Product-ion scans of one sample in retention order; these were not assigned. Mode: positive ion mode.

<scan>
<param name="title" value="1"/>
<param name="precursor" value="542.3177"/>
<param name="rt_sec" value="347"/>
<MZ>184.0731 185.0743 542.3136 524.3295 460.4996 279.0359 203.1039 217.2038 220.9299 198.9978</MZ>
<RelativeIntensity>100 18 16 13 12 12 11 11 11 11</RelativeIntensity>
</scan>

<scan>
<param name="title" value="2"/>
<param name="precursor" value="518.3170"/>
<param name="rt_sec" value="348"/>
<MZ>184.0730 451.9894 479.2163 156.0325 111.1147 277.1773 291.0267 431.2680 185.1275 240.1867</MZ>
<RelativeIntensity>100 24 22 20 18 17 17 17 17 17</RelativeIntensity>
</scan>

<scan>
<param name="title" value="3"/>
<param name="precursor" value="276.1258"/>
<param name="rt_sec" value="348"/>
<MZ>131.0015 156.0352 119.0873 149.0124 140.9845 158.9895 191.0232 112.9931 147.0296 170.9969</MZ>
<RelativeIntensity>100 74 39 38 25 25 23 22 22 20</RelativeIntensity>
</scan>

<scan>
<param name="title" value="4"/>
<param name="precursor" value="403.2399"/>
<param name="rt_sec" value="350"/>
<MZ>403.2448 249.1263 184.0772 313.1559 152.9553 136.9955 163.0680 255.9478 186.0220 205.0763</MZ>
<RelativeIntensity>100 25 22 21 21 20 19 19 18 18</RelativeIntensity>
</scan>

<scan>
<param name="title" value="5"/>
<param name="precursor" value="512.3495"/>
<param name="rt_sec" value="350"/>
<MZ>512.3556 104.1068 178.1039 132.0990 118.0738 163.1115 121.1053 277.1994 241.2023 147.1173</MZ>
<RelativeIntensity>100 65 39 26 23 19 19 19 18 18</RelativeIntensity>
</scan>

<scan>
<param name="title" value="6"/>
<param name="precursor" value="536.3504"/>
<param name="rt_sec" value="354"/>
<MZ>536.3572 104.1065 105.1092 252.1467 132.1052 250.1044 104.1313 391.8705 333.2403 304.8904</MZ>
<RelativeIntensity>100 56 29 24 20 17 15 14 13 11</RelativeIntensity>
</scan>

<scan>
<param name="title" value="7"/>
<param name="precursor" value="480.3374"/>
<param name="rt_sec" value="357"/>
<MZ>104.1082 184.0702 125.0002 167.1082 462.3614 240.1005 225.0787 284.8940 223.0679 145.1041</MZ>
<RelativeIntensity>100 87 61 19 18 18 17 16 16 15</RelativeIntensity>
</scan>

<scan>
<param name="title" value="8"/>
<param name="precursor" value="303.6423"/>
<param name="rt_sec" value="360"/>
<MZ>184.0743 181.0260 240.1001 112.9895 212.2355 167.0430 104.1098 249.0793 166.0640 136.9290</MZ>
<RelativeIntensity>100 52 34 34 30 26 24 24 23 20</RelativeIntensity>
</scan>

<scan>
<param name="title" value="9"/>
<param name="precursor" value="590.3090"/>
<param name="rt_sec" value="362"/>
<MZ>405.2977 184.0730 531.2483 146.9807 407.2541 385.2737 331.2596 349.2688 289.2131 406.2979</MZ>
<RelativeIntensity>100 72 66 61 58 48 31 26 23 19</RelativeIntensity>
</scan>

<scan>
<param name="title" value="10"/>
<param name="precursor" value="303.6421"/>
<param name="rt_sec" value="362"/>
<MZ>212.2379 184.0723 147.1133 91.0530 130.9972 213.2388 217.1276 129.1293 210.9668 240.1026</MZ>
<RelativeIntensity>100 67 66 60 53 53 44 44 43 37</RelativeIntensity>
</scan>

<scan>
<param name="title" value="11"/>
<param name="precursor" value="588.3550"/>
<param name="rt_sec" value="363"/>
<MZ>184.0727 531.2423 405.2961 526.2943 146.9795 331.2615 407.2518 360.0015 418.2870 525.2819</MZ>
<RelativeIntensity>100 28 21 15 11 11 11 10 10 9</RelativeIntensity>
</scan>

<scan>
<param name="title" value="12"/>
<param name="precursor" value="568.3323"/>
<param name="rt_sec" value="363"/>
<MZ>184.0728 104.1068 565.3816 566.3749 185.0728 507.2412 550.3289 125.0018 149.9919 158.9623</MZ>
<RelativeIntensity>100 24 18 10 9 6 6 6 4 4</RelativeIntensity>
</scan>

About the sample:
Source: Acropora yongei
Acquired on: maXis
Study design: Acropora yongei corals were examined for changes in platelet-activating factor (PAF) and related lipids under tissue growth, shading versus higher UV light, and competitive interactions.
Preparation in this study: Coral tissue extracted in 70% methanol, amitriptyline standard added, methanol blanks on 96-well plates; UPLC C18 with maXis Q-TOF, positive ESI, data-dependent MS/MS.
Sample: extract: 70% methanol; material: coral tissue extract; method: C18 UPLC, positive ESI, maXis Q-TOF
Data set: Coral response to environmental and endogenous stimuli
